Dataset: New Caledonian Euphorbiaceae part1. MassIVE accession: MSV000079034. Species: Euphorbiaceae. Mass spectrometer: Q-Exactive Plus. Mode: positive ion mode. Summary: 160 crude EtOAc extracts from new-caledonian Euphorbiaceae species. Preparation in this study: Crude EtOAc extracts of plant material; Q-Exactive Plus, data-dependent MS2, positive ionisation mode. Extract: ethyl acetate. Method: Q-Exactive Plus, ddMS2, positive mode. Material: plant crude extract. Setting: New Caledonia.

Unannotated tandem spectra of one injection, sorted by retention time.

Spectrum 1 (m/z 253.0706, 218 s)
109.065:716 113.023:55 123.044:119 137.023:39 137.060:50 147.044:61 165.054:372 175.039:146 189.005:37 193.049:999 194.054:73 203.034:62 207.065:54

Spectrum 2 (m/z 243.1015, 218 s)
113.964:43 169.101:32 171.117:19 173.096:26 184.088:19 187.111:65 197.096:273 198.099:20 199.112:83 200.083:100 201.091:107 215.106:132 225.091:604 226.094:80 243.101:999

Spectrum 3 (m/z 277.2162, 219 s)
55.055:265 67.055:584 69.070:289 71.086:319 79.055:479 81.070:618 91.055:191 93.070:999 95.086:582 99.081:171 105.070:256 107.086:667 109.101:342 119.085:252 121.101:535 133.101:205 135.117:426 147.117:242 149.133:213 161.132:220 163.112:161 277.216:638

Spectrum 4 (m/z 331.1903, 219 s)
64.095:53 69.070:49 95.049:122 95.086:59 107.086:99 109.101:306 121.101:58 163.075:162 175.076:49 177.091:54 187.075:330 189.090:67 191.070:56 199.111:278 201.090:232 209.096:112 212.083:304 215.106:323 227.106:999 228.111:48 285.852:103 295.169:121

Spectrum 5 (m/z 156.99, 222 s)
53.940:65 72.938:42 74.938:277 78.997:105 92.948:102 97.008:248 106.992:582 110.071:46 113.964:48 114.966:34 115.964:999 125.003:906 126.955:83 133.950:50 133.975:225 144.966:34

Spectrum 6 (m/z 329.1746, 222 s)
95.086:237 197.096:330 199.112:110 201.091:118 211.111:279 213.091:270 225.127:260 227.106:352 236.119:118 241.122:841 243.101:881 250.134:329 253.122:224 255.137:122 257.153:228 265.157:510 268.145:819 269.151:199 283.169:999 301.179:300 311.164:121 329.175:909

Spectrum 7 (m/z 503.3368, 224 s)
69.070:624 73.001:414 95.086:791 107.085:635 114.091:855 119.085:579 121.101:601 133.101:915 135.080:526 145.101:553 147.117:446 159.117:999 161.132:789 165.090:519 177.091:584 185.133:755 187.150:602 203.145:474 257.169:523 343.703:448 343.752:431

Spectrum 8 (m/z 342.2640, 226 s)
55.055:221 83.086:999 84.089:34 100.112:134 111.081:35 115.112:98 118.123:88 143.107:44 147.117:66 163.112:42

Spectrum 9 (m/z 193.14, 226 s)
72.045:40 100.076:79 119.049:999 120.052:167 193.142:128

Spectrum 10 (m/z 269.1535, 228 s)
57.034:49 67.055:54 74.097:42 81.070:161 95.086:158 97.065:46 107.085:95 119.085:50 121.065:42 121.101:52 135.117:109 149.060:101 163.075:146 185.096:44 201.091:212 227.106:55 227.142:100 236.118:42 240.114:102 241.157:90 254.130:235 269.153:999

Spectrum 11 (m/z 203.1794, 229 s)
67.055:32 69.070:108 81.070:240 84.960:233 93.070:120 95.086:659 105.070:269 107.086:415 109.101:369 110.104:32 116.952:29 119.086:246 121.101:171 123.117:32 133.101:313 145.101:34 147.116:617 148.120:33 161.132:129 175.147:134 180.983:36 203.179:999

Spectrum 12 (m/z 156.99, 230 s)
53.940:56 72.938:43 74.938:282 78.997:104 92.948:100 97.008:238 106.992:557 110.071:50 113.964:46 114.966:35 115.964:999 125.003:814 126.955:68 133.950:39 133.975:237

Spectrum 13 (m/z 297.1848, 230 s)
85.065:63 95.086:66 97.065:63 99.081:279 109.101:60 111.081:59 147.080:62 173.096:272 185.096:215 199.112:340 209.097:64 211.111:999 212.115:116 213.127:250 223.111:109 225.127:159 237.126:119 239.143:70 253.159:210 255.174:63 279.173:279 297.184:332

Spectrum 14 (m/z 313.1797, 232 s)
97.065:78 121.101:210 159.081:132 173.060:78 173.096:64 185.096:72 197.096:107 199.112:239 209.095:63 211.111:263 213.128:70 218.869:66 225.127:93 227.106:999 228.109:93 237.127:74 252.150:86 253.158:69 267.174:202 277.159:105 295.169:83 313.179:382

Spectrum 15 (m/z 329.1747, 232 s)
67.055:145 95.086:360 149.060:114 161.096:116 177.054:651 187.112:114 201.091:194 203.070:391 213.092:128 215.106:460 217.085:291 227.106:130 229.085:147 241.086:363 243.101:999 255.101:326 269.117:284 269.152:127 283.169:244 301.180:211 311.164:339 329.174:391

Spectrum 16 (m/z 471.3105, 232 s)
85.065:383 95.086:366 107.086:441 109.101:308 119.086:348 121.101:410 123.117:310 133.101:372 135.080:401 135.117:339 145.101:477 147.117:312 149.096:374 157.101:289 159.117:763 161.132:340 171.116:300 173.132:600 201.127:999 201.164:293 219.174:773 247.169:576

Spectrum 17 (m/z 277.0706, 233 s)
93.070:44 188.046:60 216.042:348 217.046:40 219.028:119 229.013:77 233.045:64 244.036:110 247.024:275 248.028:34 262.047:999 263.050:101 277.070:740

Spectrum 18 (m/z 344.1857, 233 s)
176.070:322 188.070:170 202.086:66 213.090:46 216.102:70 240.231:59 266.117:148 268.132:78 308.164:985 309.167:142 326.175:999 327.178:115 344.186:72

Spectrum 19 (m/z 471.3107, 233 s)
85.065:384 95.086:318 107.086:379 119.086:316 121.101:446 133.101:357 135.080:469 145.101:406 147.117:331 149.096:318 159.117:688 161.133:275 171.117:274 173.132:575 175.148:290 177.091:269 185.132:309 187.148:271 201.127:999 201.164:273 219.174:742 247.169:531

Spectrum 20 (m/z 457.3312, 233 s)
85.065:953 95.086:557 107.086:658 109.101:698 119.085:719 121.101:841 133.101:999 135.117:779 145.101:919 147.117:956 149.133:399 159.117:794 161.132:876 173.133:619 175.148:725 185.132:468 187.147:553 189.164:380 199.148:449 203.143:770 235.169:381 421.309:415

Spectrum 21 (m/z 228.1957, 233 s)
55.055:197 57.034:97 67.055:500 69.070:212 81.070:472 83.086:406 93.070:92 95.086:999 97.065:70 97.102:209 107.086:79 109.101:941 111.081:84 119.086:143 123.117:83 133.101:128 137.096:59 147.117:69 151.148:61 175.148:164 210.186:54 212.065:124

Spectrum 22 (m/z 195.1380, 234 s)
67.055:486 69.071:134 79.055:282 81.034:526 81.070:999 83.050:234 83.086:142 91.055:273 93.070:667 95.086:497 97.065:214 107.086:340 117.070:192 118.925:165 121.065:199 131.085:172 133.101:394 135.117:579 149.132:311 159.117:280 177.127:226 195.138:262

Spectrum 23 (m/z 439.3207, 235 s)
81.070:541 95.086:841 107.086:772 109.101:763 119.086:716 121.101:999 133.101:925 135.116:620 145.101:580 147.117:908 157.101:389 159.116:593 161.132:564 171.117:397 173.132:644 175.148:621 187.148:435 189.164:375 199.148:606 201.163:448 219.138:386 421.309:402

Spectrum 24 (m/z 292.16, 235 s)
69.070:79 147.080:32 163.039:999 164.042:152 175.075:214 176.079:45 177.054:144 189.091:113 217.086:59 219.101:38 292.162:44

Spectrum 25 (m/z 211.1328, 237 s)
55.055:353 67.055:250 69.070:177 79.055:250 81.034:999 81.070:438 83.050:433 83.086:390 91.055:282 93.070:226 95.049:315 95.086:303 97.101:180 105.070:185 107.086:147 109.101:187 119.086:261 133.101:181 147.116:206 157.101:195 175.112:142 193.122:169

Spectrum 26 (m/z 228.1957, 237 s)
55.055:175 67.055:338 69.070:200 81.070:466 83.086:405 85.065:64 93.070:124 95.086:999 96.089:56 97.101:228 105.070:49 107.085:68 109.101:589 111.081:77 119.086:117 123.117:74 133.101:122 135.117:53 147.117:86 149.132:54 175.148:198 212.065:66

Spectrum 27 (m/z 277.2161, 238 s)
55.055:255 67.055:443 69.070:304 79.055:452 81.070:848 83.086:257 91.055:240 93.070:999 95.049:228 95.086:549 105.070:234 107.086:663 109.101:422 119.085:304 121.101:692 133.101:293 135.116:551 147.117:334 149.132:306 216.041:232 262.047:652 277.216:578

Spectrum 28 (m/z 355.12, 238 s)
64.009:195 131.049:117 135.044:402 137.060:999 161.060:146 162.067:161 163.075:127 165.054:78 175.039:195 175.075:91 187.076:107 189.091:71 205.086:235 219.080:206 247.075:217 275.070:122 277.085:98 279.101:167 304.073:76 307.096:131 309.111:84 319.096:114

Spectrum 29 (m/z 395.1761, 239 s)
98.097:999 99.100:46 133.101:35 182.154:170 311.117:495 312.121:65 395.175:43

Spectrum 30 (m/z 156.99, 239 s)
53.940:53 72.938:39 74.938:300 78.997:86 92.948:87 97.008:221 102.092:69 106.992:494 110.071:43 113.964:41 114.965:33 115.964:999 125.002:737 126.955:48 133.950:35 133.975:215

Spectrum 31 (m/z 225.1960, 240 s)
55.055:30 61.040:107 83.086:128 100.112:858 101.115:35 143.118:207 225.196:999

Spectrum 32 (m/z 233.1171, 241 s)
93.070:87 121.065:50 143.085:88 149.059:240 171.080:130 174.067:55 175.075:109 177.054:999 178.058:82 188.083:78 189.090:85 201.091:136 203.106:146 233.117:49

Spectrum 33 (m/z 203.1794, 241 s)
67.055:31 69.070:82 81.070:212 83.086:28 84.960:190 93.070:159 95.086:497 105.070:216 107.086:327 109.101:415 119.086:214 121.101:162 123.117:95 133.101:256 143.085:32 147.117:500 148.121:29 161.133:207 175.112:41 175.148:110 180.984:41 203.179:999

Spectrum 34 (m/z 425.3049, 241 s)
81.070:504 95.086:893 107.086:956 109.101:891 119.085:687 121.101:862 123.117:444 133.101:999 135.117:921 145.101:508 147.117:806 149.132:418 159.117:801 161.132:586 173.132:608 175.148:665 177.164:416 187.148:832 199.148:391 201.164:488 205.122:472 407.289:638

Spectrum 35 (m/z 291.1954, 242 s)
55.055:318 67.055:321 69.071:268 79.055:398 81.070:703 91.055:295 93.070:392 95.086:301 97.102:369 105.070:394 107.086:374 109.065:412 117.070:363 119.086:839 121.065:333 131.086:486 135.080:999 145.101:656 147.080:716 149.096:302 161.096:298 273.184:306

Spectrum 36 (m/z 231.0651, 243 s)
91.054:65 105.070:37 117.070:35 129.070:999 130.073:82 131.085:50 132.053:42 143.049:103 145.065:37 157.065:575 158.067:50 159.044:35 172.051:56 173.060:491 174.063:40 185.059:295 187.075:285 202.094:76 208.944:34 213.055:67 226.953:69 231.065:75

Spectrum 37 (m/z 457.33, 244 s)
81.070:323 95.086:406 97.102:329 107.086:449 109.101:367 119.086:305 121.101:412 133.101:511 135.117:286 145.101:259 147.116:351 149.132:224 157.101:260 159.117:418 161.132:385 171.117:288 173.133:562 175.148:316 185.132:287 189.127:216 197.132:213 201.127:999

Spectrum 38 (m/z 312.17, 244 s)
227.106:999 228.110:340 278.130:30 293.153:45 312.167:57

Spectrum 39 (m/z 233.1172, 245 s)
128.062:128 129.070:102 137.060:122 141.070:304 143.085:701 145.101:114 151.075:165 157.065:149 169.065:367 170.072:140 171.080:997 172.084:99 173.096:179 174.068:406 175.075:661 186.067:429 187.074:137 188.083:618 189.091:548 201.091:990 203.107:999 204.110:110

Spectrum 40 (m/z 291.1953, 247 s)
55.055:273 57.034:999 67.055:476 79.055:290 81.070:521 91.055:444 93.070:455 95.086:260 105.070:370 107.086:276 109.065:488 117.070:437 119.086:400 131.086:411 133.101:238 135.080:602 145.101:402 147.080:277 157.101:230 161.096:298 217.158:292 273.185:218

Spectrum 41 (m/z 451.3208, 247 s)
81.070:330 95.086:312 107.086:470 109.101:464 119.085:459 121.101:470 133.101:531 135.080:283 135.117:284 145.101:441 147.117:386 157.101:588 159.117:999 161.132:327 171.117:638 173.132:677 185.133:555 187.148:575 201.164:325 203.143:299 377.284:444 451.319:308

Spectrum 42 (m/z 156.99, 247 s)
53.940:49 72.938:50 74.938:311 78.997:77 92.948:100 97.008:208 102.092:32 106.992:468 110.072:43 113.964:44 114.966:31 115.964:999 125.002:712 126.955:52 133.974:231

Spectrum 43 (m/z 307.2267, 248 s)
75.045:379 81.070:207 83.050:759 93.070:142 95.086:256 107.086:350 109.101:564 121.101:169 133.101:269 135.080:999 147.117:283 149.133:267 161.096:366 161.132:159 175.112:350 175.148:143 177.128:143 187.148:152 231.175:465 253.195:251 271.205:217 289.216:175

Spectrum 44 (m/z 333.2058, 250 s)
55.055:294 69.070:153 81.070:149 83.086:289 93.070:744 95.086:121 97.065:287 107.086:658 109.101:133 111.081:117 121.101:661 123.117:123 125.060:297 149.132:999 163.075:295 167.070:289 177.091:238 201.091:346 203.107:120 215.107:267 217.121:114 229.123:131

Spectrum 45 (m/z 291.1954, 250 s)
55.055:493 67.055:624 69.070:296 79.055:554 81.070:810 83.086:572 91.054:532 93.070:639 95.086:424 97.101:434 105.070:434 107.086:485 109.101:361 117.070:497 119.086:999 121.065:298 135.080:467 145.101:492 147.080:939 149.096:200 273.185:380 291.193:431

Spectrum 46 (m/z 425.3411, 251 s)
81.070:555 95.086:999 105.070:326 107.086:593 109.101:814 119.085:400 121.101:707 123.117:321 133.101:518 135.117:466 147.116:648 149.133:440 159.117:499 161.132:489 163.148:414 173.133:412 175.147:554 177.164:355 187.148:317 189.163:432 201.164:328 407.332:323

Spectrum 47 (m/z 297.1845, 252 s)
63.894:241 93.070:59 95.086:69 109.101:171 185.096:96 195.117:75 199.112:79 209.096:74 211.111:999 212.115:96 213.127:80 221.132:71 223.111:137 225.127:104 227.106:68 235.148:75 236.119:60 237.127:155 251.142:93 261.163:96 279.174:133 297.184:114

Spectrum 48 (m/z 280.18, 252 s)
195.117:470 211.111:999 212.115:265 218.109:186 219.116:366 220.122:169 221.097:260 221.132:486 222.135:152 223.111:922 224.115:272 231.116:150 235.148:419 236.119:186 236.152:175 237.127:465 237.163:175 238.130:140 246.140:270 261.163:738 262.167:249 280.177:157

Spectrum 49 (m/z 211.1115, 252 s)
94.065:27 119.060:28 155.086:19 167.085:13 168.093:35 169.100:8 178.077:7 181.064:66 182.069:11 183.116:35 193.101:33 195.080:12 195.093:7 196.088:222 197.091:22 211.111:999

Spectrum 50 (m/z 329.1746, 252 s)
67.055:155 83.086:162 95.086:205 99.081:431 101.060:214 109.101:886 127.111:334 145.065:226 147.080:214 161.059:999 163.075:198 175.075:198 187.075:196 201.055:413 201.091:511 215.107:296 227.107:291 229.121:279 243.102:395 257.117:151 311.163:193 329.174:309

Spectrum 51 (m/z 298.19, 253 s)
95.086:38 109.101:61 153.055:49 195.116:90 211.112:999 212.115:292 221.132:51 223.112:75 225.127:49 235.147:86 237.127:76 261.163:113 267.065:86

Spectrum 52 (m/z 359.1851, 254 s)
103.054:39 105.070:33 106.041:50 123.044:53 129.070:41 131.049:121 133.065:189 135.080:82 137.060:999 138.068:184 145.065:50 150.067:56 151.075:103 157.065:91 163.075:315 173.060:36 174.067:79 175.075:402 176.079:110 188.083:136 189.091:439 190.094:88

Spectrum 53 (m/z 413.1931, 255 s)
139.073:130 159.042:999 160.045:140 245.116:45

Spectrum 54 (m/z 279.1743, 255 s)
81.070:99 149.023:251 193.101:119 195.117:443 211.112:999 218.109:199 219.117:344 220.125:113 221.097:277 221.132:477 223.112:993 231.116:134 235.112:142 235.148:478 236.120:175 237.127:490 237.163:207 246.140:298 251.143:107 261.164:787 262.167:99 279.174:436

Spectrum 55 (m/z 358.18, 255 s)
106.042:67 123.044:117 129.070:40 131.049:106 133.065:169 135.081:66 137.060:999 138.068:420 144.057:42 145.064:50 150.068:117 151.075:150 157.065:191 161.060:53 163.075:303 173.060:58 174.068:140 175.075:824 176.083:145 188.083:308 189.091:937 190.094:68

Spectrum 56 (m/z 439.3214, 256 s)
81.070:414 85.065:504 95.086:999 107.086:657 109.101:759 119.086:696 121.101:828 123.117:412 133.101:712 135.117:476 145.101:568 147.117:611 159.117:786 161.133:699 171.117:462 173.132:593 175.148:469 185.133:404 187.148:494 199.148:396 201.164:498 203.143:390

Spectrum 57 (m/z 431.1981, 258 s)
195.092:113 220.087:999 221.090:90 237.113:216 313.144:532 314.148:80 431.198:871

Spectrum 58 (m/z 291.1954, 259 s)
55.055:245 57.034:205 67.055:273 79.055:324 81.070:611 91.055:215 93.070:280 95.049:260 95.086:238 97.101:176 105.070:205 107.086:336 109.065:633 117.070:226 119.086:428 131.085:226 135.080:999 145.101:325 147.080:336 161.097:185 235.005:287 273.184:175

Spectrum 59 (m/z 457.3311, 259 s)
81.070:512 85.065:533 93.070:382 95.086:899 105.070:454 107.086:912 109.101:783 119.086:759 121.101:999 133.101:875 135.117:771 145.101:685 147.117:719 149.132:649 159.117:774 161.132:517 173.133:668 175.148:718 187.148:598 203.143:460 421.312:454 439.319:397

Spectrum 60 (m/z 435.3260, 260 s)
81.070:408 95.086:635 107.086:659 109.101:752 119.086:738 121.101:671 133.101:920 145.101:543 147.117:538 159.117:781 161.133:603 171.116:551 173.132:999 175.148:739 185.132:628 187.148:782 199.148:805 201.163:637 203.143:441 213.163:481 417.316:474 435.326:938

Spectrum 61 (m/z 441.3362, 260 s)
81.070:550 93.070:352 95.086:999 107.086:676 109.101:789 119.086:561 121.101:800 123.117:373 133.101:649 135.117:575 145.101:374 147.117:686 149.132:438 159.117:625 161.132:631 163.147:399 173.132:623 175.148:616 187.148:485 189.164:473 201.164:505 423.320:360

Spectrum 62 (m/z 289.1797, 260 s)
55.055:76 57.034:220 67.055:85 79.055:81 81.071:67 91.055:62 93.070:62 95.086:76 97.102:59 105.070:58 107.049:68 107.086:83 109.101:60 119.086:124 121.065:65 131.086:60 135.080:115 147.081:77 159.080:300 233.153:83 271.169:173 289.180:999

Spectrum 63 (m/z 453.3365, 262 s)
93.070:454 95.086:590 107.086:905 109.101:808 119.086:698 121.101:993 133.101:953 135.117:677 145.101:515 147.117:820 159.117:793 161.132:999 171.117:386 173.132:897 175.148:662 187.148:844 199.148:516 201.164:567 205.158:416 213.163:360 435.327:469 453.339:440
